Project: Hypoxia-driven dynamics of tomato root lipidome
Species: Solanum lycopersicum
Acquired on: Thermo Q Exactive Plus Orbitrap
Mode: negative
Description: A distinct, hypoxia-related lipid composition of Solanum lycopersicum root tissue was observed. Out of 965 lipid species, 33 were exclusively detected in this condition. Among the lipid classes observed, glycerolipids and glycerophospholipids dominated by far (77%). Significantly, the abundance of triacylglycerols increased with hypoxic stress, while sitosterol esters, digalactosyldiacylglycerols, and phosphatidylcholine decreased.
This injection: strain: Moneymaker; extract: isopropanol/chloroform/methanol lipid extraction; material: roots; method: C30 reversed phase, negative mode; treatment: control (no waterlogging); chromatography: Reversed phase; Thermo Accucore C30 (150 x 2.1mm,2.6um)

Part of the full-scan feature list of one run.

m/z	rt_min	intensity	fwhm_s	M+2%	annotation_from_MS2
193.0864	1.16	4.8e6	8	-
321.2073	1.16	2.4e6	14	-	C19H29O4-
336.0737	1.16	2.3e6	9	-
357.2285	1.16	2.1e6	9	-
337.2024	1.16	1.5e6	12	-	C19H29O5-
299.1323	1.16	1.4e6	9	-
207.1021	1.16	1.1e6	8	-
293.1761	1.18	7.2e7	6	2
339.2177	1.18	1.1e7	8	-	C19H31O5-
267.1603	1.18	9.8e6	16	-
681.2979	1.18	5.4e6	11	9
261.1069	1.18	4.3e6	8	4
587.3595	1.18	4.0e6	6	-
407.1689	1.18	3.5e6	6	-
236.1053	1.18	3.4e6	6	-
187.1332	1.18	3.2e6	6	-
141.0909	1.18	3.1e6	9	-
309.1709	1.18	2.9e6	9	-
309.2073	1.18	2.8e6	11	-
339.1815	1.18	2.5e6	6	-
221.1542	1.18	2.3e6	6	-
387.2868	1.18	2.1e6	5	-
220.1463	1.18	1.5e6	6	-
331.1765	1.18	1.3e6	13	-
227.1286	1.18	1.2e6	16	-	C12H19O4-
361.1593	1.18	1.1e6	9	-
371.1800	1.18	1.0e6	8	-
223.1700	1.18	1.0e6	9	-
475.2639	1.18	9.7e5	6	-
561.3430	1.18	9.7e5	6	-
118.9028	1.21	1.4e7	8	-
116.9058	1.21	1.4e7	8	-
239.1287	1.21	8.2e6	11	-	C13H19O4-
120.8999	1.21	5.1e6	8	-
341.2335	1.21	3.5e6	13	-
367.1916	1.21	2.5e6	9	-
559.3310	1.21	2.4e6	5	-
395.1799	1.21	2.2e6	11	-
901.4476	1.21	1.7e6	5	-
329.1608	1.21	1.2e6	13	-
265.1480	1.24	1.5e8	6	4
296.0322	1.24	2.0e7	13	10
663.3513	1.24	6.0e6	8	9
277.1843	1.24	3.0e6	27	-
297.1531	1.24	2.8e6	8	-
399.1749	1.24	2.6e6	14	-
384.2758	1.24	1.1e6	21	-
293.0869	1.24	9.7e5	13	-
397.1955	1.26	2.5e7	18	4
275.1226	1.26	2.9e6	14	-
443.2012	1.26	1.3e6	19	-
306.0709	1.26	1.2e6	8	-
179.1069	1.29	2.3e7	16	-
557.1784	1.29	1.1e6	19	-
359.1438	1.32	1.6e6	19	-
225.1130	1.32	1.3e6	16	-
117.9273	1.32	1.1e6	20	-
511.1884	1.32	1.0e6	19	-
311.2230	1.34	2.4e6	30	-	C18H31O4-
174.9552	1.37	1.0e6	153	-
440.1927	1.40	1.4e7	24	4	C21H30NO9-
394.1871	1.40	8.7e6	26	3
554.1700	1.40	3.0e6	26	7
660.3428	1.40	2.8e6	14	-
509.1832	1.40	1.7e6	8	-
334.1660	1.40	1.6e6	24	-
328.0045	1.50	2.0e6	10	11
289.1382	1.56	2.1e6	19	5
359.2078	1.61	1.2e6	22	-
323.2229	1.64	7.2e6	27	-
508.1800	1.66	5.2e6	14	-
485.2482	1.69	2.6e6	53	-
293.2125	1.69	9.8e5	27	-
112.9842	1.71	1.8e7	43	-
425.2273	1.71	1.1e6	29	-
317.1330	1.74	1.9e7	19	4
158.9745	1.77	2.1e7	56	-
383.2230	1.77	1.6e6	27	-
113.9249	1.77	1.2e6	92	-
311.1689	1.80	3.8e6	30	-
233.1545	1.80	3.2e6	19	-
309.1744	1.80	2.8e6	16	-
443.2011	1.80	2.4e6	24	5
304.1573	1.80	1.7e6	21	-
397.2266	1.80	1.1e6	32	-
474.2628	1.80	9.7e5	21	-	LPE 18:3, C23H42NO7P [M-H]-
291.2002	1.85	1.8e6	22	5
293.1795	1.88	1.2e7	32	4
303.1538	1.95	9.3e6	21	-
414.1941	1.98	2.4e6	27	-
353.2006	2.01	1.8e6	30	-
295.2279	2.06	5.1e6	29	-	C18H31O3-
413.1906	2.09	9.7e6	27	-
564.3308	2.20	4.7e6	27	6	LPC 18:2, C26H50NO7P [M+HCOO]-
325.1844	2.27	2.8e6	37	-
134.8936	2.27	2.6e6	13	-
158.9745	2.30	1.4e7	16	-
476.2783	2.35	5.3e6	22	4	LPE 18:2, C23H44NO7P [M-H]-
134.8934	2.35	1.9e6	16	-
250.1448	2.41	2.5e6	21	-
